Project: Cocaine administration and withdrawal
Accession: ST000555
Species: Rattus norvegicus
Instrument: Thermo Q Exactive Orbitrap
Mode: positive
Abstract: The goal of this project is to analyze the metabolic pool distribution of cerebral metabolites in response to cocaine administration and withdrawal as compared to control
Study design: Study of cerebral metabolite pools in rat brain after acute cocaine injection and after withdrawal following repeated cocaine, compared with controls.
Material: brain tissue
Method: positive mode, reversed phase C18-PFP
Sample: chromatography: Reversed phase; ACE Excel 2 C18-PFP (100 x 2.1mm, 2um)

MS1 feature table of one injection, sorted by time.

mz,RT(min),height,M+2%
293.2,3.16,1.1e5,-
925.8,3.16,7.9e4,-
907.8,3.16,7.0e4,-
648.7,3.16,6.9e4,-
909.1,3.16,6.1e4,-
685.0,3.16,5.5e4,-
723.6,3.16,5.5e4,-
188.1,3.16,4.7e4,-
729.5,3.16,4.6e4,-
725.0,3.16,4.6e4,-
734.3,3.16,4.6e4,-
963.0,3.16,4.0e4,-
883.1,3.16,3.9e4,-
760.1,3.16,3.5e4,-
346.2,3.16,3.5e4,-
962.2,3.16,3.2e4,-
992.3,3.16,3.1e4,-
908.6,3.17,9.1e4,-
830.0,3.17,6.4e4,-
731.5,3.17,6.1e4,-
664.6,3.17,5.1e4,-
894.1,3.17,4.2e4,-
304.1,3.17,4.1e4,-
766.6,3.17,4.1e4,-
506.3,3.17,3.8e4,-
755.3,3.17,5.8e4,-
730.4,3.17,3.5e4,-
864.4,3.17,3.4e4,-
863.6,3.17,3.0e4,-
717.7,3.18,6.1e4,-
594.3,3.18,5.0e4,-
748.8,3.18,4.1e4,-
977.3,3.18,3.9e4,-
845.0,3.18,3.7e4,-
307.4,3.18,3.5e4,-
841.3,3.18,3.5e4,-
729.9,3.18,3.4e4,-
679.6,3.18,3.2e4,-
671.7,3.18,3.2e4,-
958.8,3.18,3.0e4,-
